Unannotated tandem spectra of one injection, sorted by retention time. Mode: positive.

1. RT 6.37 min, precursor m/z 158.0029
peak 78.9972 7; peak 97.0076 43; peak 106.9919 37; peak 125.0025 100; peak 125.9609 2
peak 128.9507 7; peak 135.9453 4; peak 146.9613 6; peak 148.0184 3; peak 153.9559 3

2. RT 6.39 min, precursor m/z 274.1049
peak 84.9599 25; peak 166.9950 100; peak 173.0054 24; peak 182.9903 86; peak 210.9507 86
peak 228.9619 53; peak 232.9291 28; peak 250.9385 9; peak 251.0889 73; peak 252.0906 9

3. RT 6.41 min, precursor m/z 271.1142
peak 124.0870 6; peak 230.1412 9; peak 271.1151 100

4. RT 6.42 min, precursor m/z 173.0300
peak 97.0076 4; peak 99.0032 11; peak 100.1122 2; peak 122.0192 57; peak 123.0227 2
peak 128.1429 2; peak 132.0036 18; peak 150.0142 100; peak 151.0181 4; peak 173.0302 3

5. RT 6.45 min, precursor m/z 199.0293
peak 97.0076 16; peak 106.9920 41; peak 125.0025 100; peak 128.9507 30; peak 135.9453 11
peak 146.9613 23; peak 153.9559 8; peak 158.0029 44; peak 158.9613 10; peak 176.0134 29

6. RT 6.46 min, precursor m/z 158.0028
peak 78.9973 7; peak 97.0077 39; peak 106.9920 36; peak 125.0026 100; peak 125.9609 2
peak 128.9508 7; peak 135.9454 4; peak 146.9613 6; peak 148.0185 3; peak 153.9560 3

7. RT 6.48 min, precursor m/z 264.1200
peak 131.0860 6; peak 154.9950 7; peak 173.0058 100; peak 187.0758 7; peak 191.0705 23
peak 205.0871 8; peak 229.1218 8; peak 241.1047 77; peak 242.1069 10; peak 247.1328 26

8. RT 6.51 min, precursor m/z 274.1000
peak 84.9599 33; peak 166.9950 99; peak 167.9947 13; peak 173.0057 26; peak 182.9901 100
peak 210.9508 98; peak 228.9617 56; peak 232.9290 26; peak 250.9384 15; peak 251.0893 74

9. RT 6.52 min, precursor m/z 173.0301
peak 97.0076 2; peak 99.0033 11; peak 100.1121 2; peak 104.0084 2; peak 122.0193 60
peak 132.0036 18; peak 145.0357 2; peak 150.0143 100; peak 151.0181 4; peak 173.0301 3

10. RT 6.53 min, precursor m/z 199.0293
peak 97.0076 15; peak 106.9920 39; peak 125.0025 100; peak 128.9507 29; peak 135.9454 10
peak 146.9613 24; peak 153.9559 8; peak 158.0030 40; peak 158.9614 10; peak 176.0134 30

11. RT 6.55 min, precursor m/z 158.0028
peak 78.9972 7; peak 97.0076 40; peak 106.9919 37; peak 125.0025 100; peak 126.0060 2
peak 128.9507 7; peak 135.9453 4; peak 146.9613 6; peak 148.0184 3; peak 153.9558 3

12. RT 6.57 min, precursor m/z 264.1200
peak 128.9535 17; peak 154.9954 7; peak 163.0753 7; peak 173.0057 100; peak 191.0702 44
peak 223.0950 19; peak 241.1048 74; peak 242.1061 19; peak 247.1322 46; peak 264.1209 44

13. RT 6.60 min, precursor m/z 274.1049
peak 84.9596 24; peak 166.9954 97; peak 173.0056 25; peak 182.9902 100; peak 210.9506 79
peak 228.9612 48; peak 232.9277 22; peak 250.9390 17; peak 251.0886 88; peak 252.0911 23

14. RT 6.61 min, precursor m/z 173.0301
peak 97.0075 3; peak 99.0033 11; peak 100.1119 2; peak 122.0193 59; peak 123.0228 2
peak 128.1438 2; peak 132.0036 18; peak 150.0143 100; peak 151.0181 4; peak 173.0303 3

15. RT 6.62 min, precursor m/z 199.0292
peak 97.0077 16; peak 106.9920 41; peak 125.0026 100; peak 128.9507 30; peak 135.9454 11
peak 146.9613 26; peak 153.9560 9; peak 158.0030 45; peak 158.9613 10; peak 176.0134 30

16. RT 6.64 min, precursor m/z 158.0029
peak 78.9972 7; peak 90.9477 2; peak 97.0076 40; peak 106.9919 36; peak 125.0025 100
peak 128.9507 7; peak 135.9453 4; peak 146.9612 6; peak 148.0184 3; peak 153.9558 3

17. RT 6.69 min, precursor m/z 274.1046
peak 84.9599 17; peak 166.9953 100; peak 173.0057 18; peak 182.9899 92; peak 210.9506 78
peak 212.1644 26; peak 228.9605 37; peak 232.9290 13; peak 251.0887 70; peak 252.0906 16

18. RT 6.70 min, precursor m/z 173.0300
peak 97.0075 2; peak 99.0033 11; peak 100.1120 2; peak 122.0192 58; peak 123.0225 2
peak 128.1435 1; peak 132.0035 18; peak 150.0142 100; peak 151.0178 4; peak 173.0303 3

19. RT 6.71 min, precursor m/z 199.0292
peak 97.0076 15; peak 106.9919 38; peak 125.0025 100; peak 128.9507 29; peak 135.9453 10
peak 146.9613 23; peak 153.9559 8; peak 158.0029 42; peak 158.9613 10; peak 176.0134 29

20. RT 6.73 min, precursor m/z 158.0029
peak 78.9972 8; peak 90.9477 2; peak 97.0076 42; peak 106.9919 38; peak 125.0025 100
peak 128.9507 8; peak 135.9454 4; peak 146.9613 7; peak 148.0184 3; peak 153.9559 4

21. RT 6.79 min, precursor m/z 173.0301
peak 97.0077 3; peak 99.0033 11; peak 100.1121 2; peak 122.0193 63; peak 132.0036 19
peak 145.0345 2; peak 148.9775 2; peak 150.0143 100; peak 151.0180 4; peak 173.0303 4

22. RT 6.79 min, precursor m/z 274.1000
peak 84.9599 17; peak 166.9951 90; peak 173.0059 22; peak 182.9899 100; peak 210.9508 67
peak 228.9612 31; peak 232.9277 23; peak 246.9436 16; peak 250.9386 12; peak 251.0889 76

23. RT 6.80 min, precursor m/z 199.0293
peak 97.0077 14; peak 106.9920 39; peak 125.0026 100; peak 128.9507 30; peak 135.9454 11
peak 146.9614 23; peak 153.9560 8; peak 158.0030 42; peak 158.9614 10; peak 176.0135 29

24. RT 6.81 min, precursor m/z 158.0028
peak 78.9973 6; peak 90.9477 2; peak 97.0077 39; peak 106.9920 35; peak 125.0026 100
peak 128.9508 7; peak 135.9455 4; peak 146.9615 6; peak 148.0186 3; peak 153.9562 3

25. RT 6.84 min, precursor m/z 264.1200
peak 154.9953 19; peak 157.0107 16; peak 173.0058 100; peak 191.0704 90; peak 209.0810 22
peak 229.1232 27; peak 241.1049 82; peak 246.1106 8; peak 247.1331 52; peak 264.1211 44

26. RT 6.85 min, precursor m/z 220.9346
peak 90.9768 59; peak 91.0545 9; peak 119.0493 29; peak 135.0443 10; peak 156.9746 6
peak 163.0389 17; peak 163.0752 6; peak 174.9852 100; peak 178.1230 29; peak 198.0011 45

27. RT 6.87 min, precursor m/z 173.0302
peak 97.0076 3; peak 99.0034 11; peak 100.1120 2; peak 122.0193 59; peak 123.0229 1
peak 132.0036 18; peak 145.0352 2; peak 150.0143 100; peak 151.0179 6; peak 173.0300 2

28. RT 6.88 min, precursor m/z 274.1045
peak 84.9598 20; peak 166.9953 100; peak 173.0058 29; peak 182.9902 97; peak 210.9506 72
peak 228.9612 34; peak 232.9282 15; peak 234.1465 19; peak 251.0890 74; peak 252.0917 16

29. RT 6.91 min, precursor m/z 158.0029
peak 78.9973 8; peak 97.0077 40; peak 106.9920 36; peak 125.0026 100; peak 125.9610 2
peak 128.9507 7; peak 135.9454 3; peak 146.9614 7; peak 148.0186 4; peak 153.9561 3

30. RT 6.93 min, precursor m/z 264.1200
peak 128.9537 7; peak 154.9947 13; peak 173.0058 100; peak 191.0700 4; peak 222.9607 7
peak 223.0939 6; peak 241.1046 87; peak 242.1065 14; peak 247.1317 7; peak 264.1191 35

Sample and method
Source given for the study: environmental samples
Mass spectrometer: Q Exactive
Preparation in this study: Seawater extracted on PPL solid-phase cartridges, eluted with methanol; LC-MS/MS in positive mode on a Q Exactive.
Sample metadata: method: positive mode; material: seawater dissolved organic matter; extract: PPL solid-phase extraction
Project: Marine DOM Hawaii K-Bay Survey
